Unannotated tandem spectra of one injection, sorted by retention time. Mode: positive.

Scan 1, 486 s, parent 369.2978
# Top (50-100%)
369.296
# High (15-50%)
327.229
# Mid (4-15%)
80.113,163.077,200.156,201.920,229.129,241.107,251.115,276.141,300.155,301.207,316.116,316.187,322.652,323.174,323.271,328.232,331.168,341.061,345.259,367.186

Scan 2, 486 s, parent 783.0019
# Top (50-100%)
782.999
# High (15-50%)
226.947,779.518,780.512,780.557,781.439
# Mid (4-15%)
158.967,188.149,287.204,325.234,411.154,442.156,476.337,533.810,606.291,646.284,648.238,653.360,689.423,765.565,772.635,778.443

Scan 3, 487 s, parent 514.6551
# Top (50-100%)
514.653
# High (15-50%)
512.354
# Mid (4-15%)
97.108,138.024,144.076,173.073,189.103,246.158,254.142,314.226,343.207,373.220,388.834,432.908,441.257,481.306,481.790,507.678,508.007,511.304,511.840,512.991

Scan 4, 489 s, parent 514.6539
# Top (50-100%)
514.654
# Mid (4-15%)
477.258,507.316,507.658
# Low (0-4%)
179.130,208.142,221.119,232.127,242.153,265.145,276.150,332.905,354.903,383.232,397.213,434.196,470.324,481.305,490.221,511.828,512.261,512.322

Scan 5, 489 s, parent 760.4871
# Top (50-100%)
760.482
# Mid (4-15%)
142.125,157.086,161.026,167.854,223.201,250.164,338.271,377.218,586.444,587.367,587.536,598.463,599.831,601.436,715.262,730.563,747.843,756.673,757.425,758.015,758.522

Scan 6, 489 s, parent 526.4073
# Top (50-100%)
526.406
# Mid (4-15%)
182.107,264.210,283.158,291.924,310.944,313.271,325.238,350.307,351.298,392.807,427.275,445.333,449.412,484.125,486.374,500.304,500.674,500.972,509.209,515.719,524.235

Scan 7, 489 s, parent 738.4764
# Top (50-100%)
738.471
# High (15-50%)
735.996,736.503
# Mid (4-15%)
144.079,158.964,276.154,310.113,311.256,311.297,365.773,413.287,568.202,594.856,619.162,661.385,727.992,735.099,735.470,735.523,735.789,736.442,736.805

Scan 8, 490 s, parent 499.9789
# Top (50-100%)
499.978
# Mid (4-15%)
188.106,207.173,209.085,210.119,226.951,251.137,252.172,265.145,322.914,331.860,351.164,351.261,362.929,417.903,424.728,432.171,463.205,485.764,497.979,498.324,498.370

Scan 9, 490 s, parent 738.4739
# Top (50-100%)
738.473
# Mid (4-15%)
313.276,734.457,735.991,736.505
# Low (0-4%)
188.106,376.125,389.254,397.245,398.253,482.303,505.297,529.639,543.374,581.498,647.311,697.829,703.169,708.683,734.800,735.368,735.919

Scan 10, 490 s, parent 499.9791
# Top (50-100%)
499.979
# Mid (4-15%)
144.072,150.024,155.102,158.965,188.098,210.111,226.953,277.223,311.204,322.234,339.894,366.257,366.271,416.229,418.233,492.978,493.014,494.260,496.568,497.332,497.969

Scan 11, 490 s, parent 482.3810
# Top (50-100%)
482.381
# Mid (4-15%)
106.077,133.087,141.052,253.147,293.115,353.925,369.141,377.260,413.704,417.749,423.782,424.236,437.214,439.324,440.693,441.529,443.345,446.287,453.275,472.817,479.800

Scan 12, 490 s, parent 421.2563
# Top (50-100%)
421.252
# Mid (4-15%)
136.933,139.008,149.099,153.057,162.925,184.075,215.101,220.088,220.935,221.108,246.108,247.061,298.279,321.146,335.229,352.153,370.247,370.776,375.334,377.148,400.292

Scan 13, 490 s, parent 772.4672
# Top (50-100%)
738.471
# High (15-50%)
158.964,226.950,738.973,739.471,739.982,748.790
# Mid (4-15%)
188.106,355.255,540.224,586.837,664.228,727.850,728.564,738.837,740.341,746.836,746.940,749.095,749.574,749.787,770.541

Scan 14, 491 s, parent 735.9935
# Top (50-100%)
734.111,735.999
# High (15-50%)
95.948,157.061,285.245,288.933,333.185,336.356,343.738,369.325,443.299,461.091,465.863,467.809,618.370,673.409,689.418,720.540,732.484,732.554,733.109,734.442

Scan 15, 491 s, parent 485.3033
# Top (50-100%)
485.303
# High (15-50%)
483.299
# Mid (4-15%)
184.029,221.137,229.141,254.283,276.147,288.916,309.164,322.113,339.714,421.262,432.928,441.846,447.351,465.224,469.383,473.752,481.261,482.378,482.499,483.385

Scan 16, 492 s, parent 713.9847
# Top (50-100%)
713.984
# High (15-50%)
177.111,188.114,243.157,269.286,311.295,485.351,573.913,705.481,711.515,711.994
# Mid (4-15%)
271.219,287.174,300.234,371.151,409.280,687.700,695.686,697.471,701.492,706.467,712.451

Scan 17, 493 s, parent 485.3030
# Top (50-100%)
485.304
# High (15-50%)
482.377
# Mid (4-15%)
130.047,133.085,137.123,139.057,177.114,188.106,278.221,309.275,357.324,383.173,395.256,398.900,418.876,424.740,426.884,443.257,477.958,478.315,483.303,483.351

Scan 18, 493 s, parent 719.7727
# Top (50-100%)
716.459,716.962
# High (15-50%)
717.461,717.964
# Mid (4-15%)
311.291,717.804,718.104,719.769
# Low (0-4%)
188.106,210.113,439.127,439.749,663.105,694.463,716.894,717.765

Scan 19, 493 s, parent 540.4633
# Top (50-100%)
540.463
# Mid (4-15%)
162.118,188.104,203.103,210.116,223.065,236.150,282.058,354.213,369.853,381.158,387.278,406.198,430.910,441.311,477.214,477.249,496.470,498.501,505.789,514.666,538.341

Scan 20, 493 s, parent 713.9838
# Top (50-100%)
311.294,713.990
# High (15-50%)
159.097,166.086,226.948,243.148,309.171,312.296,321.231,353.902,365.754,396.241,399.834,437.203,476.363,569.103,569.322,674.157,710.968,711.441,711.996,712.417

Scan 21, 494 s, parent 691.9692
# Top (50-100%)
691.968
# High (15-50%)
155.100,166.088,177.112,242.884,248.015,287.167,311.291,313.297,335.171,377.218,381.236,387.767,469.336,514.377,526.776,539.729,557.331,689.431,689.503,690.086,690.426

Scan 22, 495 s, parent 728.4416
# Top (50-100%)
694.446,694.950,695.453
# Mid (4-15%)
205.019,236.146,263.134,409.276,430.898,435.503,692.922,694.817,695.026,695.955,696.990,702.927,705.103,705.428,705.762,711.892,721.272,724.975,726.448

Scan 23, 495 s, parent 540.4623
# Top (50-100%)
540.458
# High (15-50%)
498.498
# Mid (4-15%)
102.998,133.088,186.964,263.130,311.302,336.914,351.734,397.284,434.188,471.278,480.480,489.507,504.309,507.496,507.984,514.661,516.496,519.503,538.288,538.345

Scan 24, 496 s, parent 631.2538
# Top (50-100%)
631.251
# High (15-50%)
537.226,538.226
# Mid (4-15%)
161.076,204.088,259.813,269.142,469.225,487.225,511.247,533.265,534.253,539.228,555.228,573.240,581.204,582.216,582.890,583.224,613.248,614.239,629.413

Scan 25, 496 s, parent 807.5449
# Top (50-100%)
807.541
# Mid (4-15%)
184.076,279.261,338.241,353.315,354.329,362.924,388.171,398.908,575.391,632.573,633.428,637.180,653.136,672.439,672.934,683.911,702.425,737.960,793.465,799.423,805.511

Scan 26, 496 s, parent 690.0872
# Top (50-100%)
690.083
# High (15-50%)
78.894,133.094,153.130,193.111,221.136,254.145,293.156,311.293,312.289,415.279,541.371,592.146,687.464,688.446
# Mid (4-15%)
289.112,291.156,368.912,427.287,438.669,629.202,665.167

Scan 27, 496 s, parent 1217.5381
# Top (50-100%)
609.271,610.273
# High (15-50%)
611.270
# Mid (4-15%)
556.884,591.260,592.262
# Low (0-4%)
412.337,534.085,593.226,608.262,639.185,748.528,779.264,1026.166

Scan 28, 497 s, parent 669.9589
# Top (50-100%)
669.954
# High (15-50%)
133.087,311.292,463.254,607.418,661.443,668.283
# Mid (4-15%)
117.089,144.073,146.094,177.113,190.128,285.187,289.154,295.689,309.689,343.244,418.273,537.756,636.376,661.952,667.276

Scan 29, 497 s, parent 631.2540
# Top (50-100%)
631.250
# High (15-50%)
226.948,537.222,538.224,555.235
# Mid (4-15%)
199.121,250.147,288.919,289.738,301.144,317.181,431.174,459.204,469.235,493.238,540.209,546.587,581.220,588.264,591.318,599.904,628.429

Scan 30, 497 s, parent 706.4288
# Top (50-100%)
672.431,672.935
# High (15-50%)
673.438
# Mid (4-15%)
103.069,147.116,228.954,351.104,353.299,474.358,672.556,673.944,674.069,680.413,680.734,680.922,681.072,683.428,690.059,703.508,703.931,704.616,704.765

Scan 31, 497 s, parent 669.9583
# Top (50-100%)
669.956
# High (15-50%)
177.111,311.296,333.195,506.303,611.072,633.868,661.469,664.279,667.987
# Mid (4-15%)
144.073,189.106,321.238,339.222,365.259,413.266,484.851,549.331,551.226,582.117,591.262,651.331

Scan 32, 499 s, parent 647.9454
# Top (50-100%)
647.940
# High (15-50%)
122.063,133.086,144.076,311.291,636.401,639.424,639.928
# Mid (4-15%)
253.140,313.310,320.190,344.262,366.767,374.374,400.881,463.247,469.245,510.210,522.705,527.794,556.292,612.430

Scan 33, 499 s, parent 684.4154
# Top (50-100%)
650.421,650.922
# High (15-50%)
651.422
# Mid (4-15%)
311.291,461.958,506.446,590.645,651.922,652.416,658.398,658.917,659.415,659.901,661.064,661.401,663.771,681.068,681.426,682.485
# Low (0-4%)
548.356,660.739,661.730

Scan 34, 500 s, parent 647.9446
# Top (50-100%)
647.942
# High (15-50%)
177.117,311.294,335.214,646.057,646.393
# Mid (4-15%)
133.084,170.158,232.141,234.150,254.145,357.380,441.958,523.285,606.961,608.678,625.668,629.951,639.925,640.439,640.936,642.458

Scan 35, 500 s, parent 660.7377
# Top (50-100%)
628.402,628.907,660.733
# High (15-50%)
133.088,629.402,658.402,658.906
# Mid (4-15%)
184.077,205.155,233.067,233.122,311.290,312.299,419.148,431.256,484.307,501.772,579.358,637.721,638.746,653.744,659.076

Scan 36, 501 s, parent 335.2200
# Top (50-100%)
335.218
# Mid (4-15%)
142.015,149.028,205.203,209.081,216.155,220.081,223.115,266.127,272.941,273.122,275.049,288.114,294.120,302.122,310.925,315.122,333.203,333.241

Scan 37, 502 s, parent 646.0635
# Top (50-100%)
335.221,646.059
# High (15-50%)
158.966,311.294
# Mid (4-15%)
122.067,133.082,144.076,174.938,276.159,302.101,374.303,413.277,471.232,544.034,612.837,614.878,639.062,639.916,643.420,643.903,644.054,644.412

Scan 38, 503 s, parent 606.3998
# Top (50-100%)
606.395
# Low (0-4%)
133.085,166.096,177.111,243.148,262.123,289.229,333.183,335.223,485.261,503.238,531.244,550.249,559.236,591.259,592.269,595.405,595.915,596.411,603.406,603.915,604.414

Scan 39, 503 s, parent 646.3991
# Top (50-100%)
646.395
# High (15-50%)
335.218,336.221,614.383,644.396
# Mid (4-15%)
166.093,232.098,260.126,311.308,321.240,409.152,481.262,494.806,576.219,606.388,606.881,622.673,639.368,643.423,643.667,643.877,644.734

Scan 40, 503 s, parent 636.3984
# Top (50-100%)
606.396,606.896
# High (15-50%)
226.945,607.394,636.392
# Mid (4-15%)
239.249,283.260,309.291,313.223,355.211,362.930,382.446,394.759,504.314,603.380,607.699,614.369,628.416,632.053,632.394,633.047,634.433

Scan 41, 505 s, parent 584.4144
# Top (50-100%)
133.086,573.387,581.902,582.401
# High (15-50%)
97.101,124.076,134.094,177.114,199.123,221.137,265.162,276.152,309.196,320.683,333.262,472.281,472.337,481.799,567.382,573.424,573.884,581.357

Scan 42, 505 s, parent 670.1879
# Top (50-100%)
592.150,652.172
# High (15-50%)
520.130,593.153,594.148,653.175,654.171
# Mid (4-15%)
283.266,521.135,522.137,533.134,535.146,546.145,547.118,548.124,549.120,564.157,595.156,596.170,606.392,655.173,670.178

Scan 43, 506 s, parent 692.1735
# Top (50-100%)
692.166
# Mid (4-15%)
137.064,158.963,397.257,486.872,497.305,566.150,599.140,600.119,616.145,617.131,628.403,633.140,634.133,642.127,645.146,674.166,675.174,676.156,680.745,682.160,690.166

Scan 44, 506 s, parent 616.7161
# Top (50-100%)
584.380
# High (15-50%)
584.879,585.384,614.381,616.710
# Mid (4-15%)
312.296,592.354,609.381,614.879,615.052
# Low (0-4%)
226.950,232.131,279.814,353.215,383.260,460.280,571.266,584.675,584.973,594.677,613.888

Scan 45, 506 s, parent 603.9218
# Top (50-100%)
602.034,602.366
# High (15-50%)
177.113,312.302,595.397,600.870,602.412
# Mid (4-15%)
155.098,166.090,199.089,254.146,387.768,439.253,440.334,457.297,497.331,532.243,567.336,589.583,595.905,601.036,601.792

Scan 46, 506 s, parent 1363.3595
# Top (50-100%)
692.166,693.171,694.164
# High (15-50%)
695.168
# Mid (4-15%)
652.172,653.167,654.165,659.115,674.149,675.149,695.367,696.170,710.278,733.200,783.252,884.556,891.565,960.999,1018.340,1326.530,1361.373,1363.351

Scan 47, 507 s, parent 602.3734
# Top (50-100%)
602.369
# High (15-50%)
188.101,311.292,422.246,600.709
# Mid (4-15%)
144.082,177.114,312.301,343.248,354.240,396.222,411.921,461.279,488.130,530.876,582.112,582.876,594.712,595.391,599.381,599.434,600.050

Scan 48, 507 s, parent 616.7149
# Top (50-100%)
584.381,584.882
# High (15-50%)
585.383
# Mid (4-15%)
570.842,584.798,585.888,592.357,616.711
# Low (0-4%)
583.375,583.518,592.281

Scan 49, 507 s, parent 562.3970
# Top (50-100%)
155.097,221.139,222.144,265.162,559.380,560.387
# High (15-50%)
105.070,177.111,226.952,238.148,243.152,254.136,285.841,377.794,431.195,500.319,551.384,551.874,559.413,559.888,560.263,560.862

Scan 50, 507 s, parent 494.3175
# Top (50-100%)
494.314
# Mid (4-15%)
109.060,168.066,177.134,192.038,226.955,259.147,267.120,287.124,288.917,319.224,355.878,389.227,409.151,412.248,444.188,455.303,461.190,471.779,476.728,477.819,491.288

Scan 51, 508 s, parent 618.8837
# Top (50-100%)
584.381,584.886
# High (15-50%)
585.383,616.712
# Mid (4-15%)
585.886,586.391,617.043,617.372
# Low (0-4%)
301.844,311.291,325.171,356.171,461.288,509.946,511.209,553.279,566.320,591.371,592.859,613.386

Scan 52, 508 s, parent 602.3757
# Top (50-100%)
311.293,562.367,562.861,570.337,570.858,599.378,600.017,600.375
# High (15-50%)
102.066,135.118,166.090,210.117,235.783,396.716,400.349,403.315,562.895,569.358,578.023,582.110,585.341,600.705

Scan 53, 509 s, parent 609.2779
# Top (50-100%)
587.354,606.894
# High (15-50%)
283.267,311.298,355.738,487.207,503.240,505.242,515.233,515.246,518.232,520.253,531.240,550.260,551.249,559.230,587.690,588.016,592.245,592.682,606.394,607.403

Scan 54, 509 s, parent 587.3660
# Top (50-100%)
584.381,584.882
# High (15-50%)
585.383
# Mid (4-15%)
585.701

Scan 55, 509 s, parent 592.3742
# Top (50-100%)
562.367
# High (15-50%)
562.870,592.369
# Mid (4-15%)
233.074,277.969,311.294,460.253,471.324,476.327,483.292,504.339,520.723,556.367,570.353,570.839,571.360,572.682,572.844,573.692,588.344,589.334,590.361

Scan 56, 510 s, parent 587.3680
# Top (50-100%)
584.380,584.881
# High (15-50%)
585.382
# Mid (4-15%)
188.101,307.224,311.291,585.705
# Low (0-4%)
228.963,270.983,284.267,285.207,365.836,491.549,519.105,524.300,552.396,554.372,570.672,571.096,584.623

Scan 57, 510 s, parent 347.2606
# Top (50-100%)
347.257
# Mid (4-15%)
167.001,184.018,189.166,235.129,236.100,236.204,265.770,280.268,281.904,304.121,305.145,307.229,307.891,308.236,345.207

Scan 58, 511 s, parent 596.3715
# Top (50-100%)
562.366,562.868
# High (15-50%)
563.375
# Mid (4-15%)
60.032,277.113,496.769,563.880,570.358,572.042,573.017,592.867,593.363,594.360
# Low (0-4%)
177.117,308.124,471.284,523.799,537.283,563.522,572.692,572.780,593.106

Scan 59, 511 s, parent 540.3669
# Top (50-100%)
537.873,538.379
# High (15-50%)
133.087,166.093,177.109,254.137,344.251,417.234,525.959,529.363,529.863,530.366,530.859

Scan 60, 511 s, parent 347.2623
# Top (50-100%)
182.966,202.981,213.045,215.039,249.144,275.128,305.086,307.227,328.672,333.135

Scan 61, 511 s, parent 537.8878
# Top (50-100%)
529.364,529.868
# High (15-50%)
133.085,177.112,199.120,202.867,221.140,254.140,289.161,366.272,393.195,417.242,526.888,530.366,530.887,535.415
# Mid (4-15%)
188.103,211.115,410.312,428.399,503.425

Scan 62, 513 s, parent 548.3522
# Top (50-100%)
518.338,518.840
# High (15-50%)
133.092,140.033,180.087,185.110,197.191,226.962,277.155,301.202,339.154,355.279,363.658,365.268,464.207,476.224,482.274,537.872,538.366,545.360,545.807,546.491

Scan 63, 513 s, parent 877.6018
# Top (50-100%)
137.046,184.072,262.919,269.056,288.080,288.921,362.934,374.972,467.527,518.854,540.857,633.587,658.761,674.233,679.353,695.474,702.449,843.196,848.035,848.531,874.468,875.528

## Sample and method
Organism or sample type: Cyanobacteria
Mass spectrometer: maXis
Preparation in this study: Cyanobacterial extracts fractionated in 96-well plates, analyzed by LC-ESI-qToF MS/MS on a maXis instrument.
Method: LC-ESI-qToF MS/MS, maXis
Title: Cyanobacteria
MassIVE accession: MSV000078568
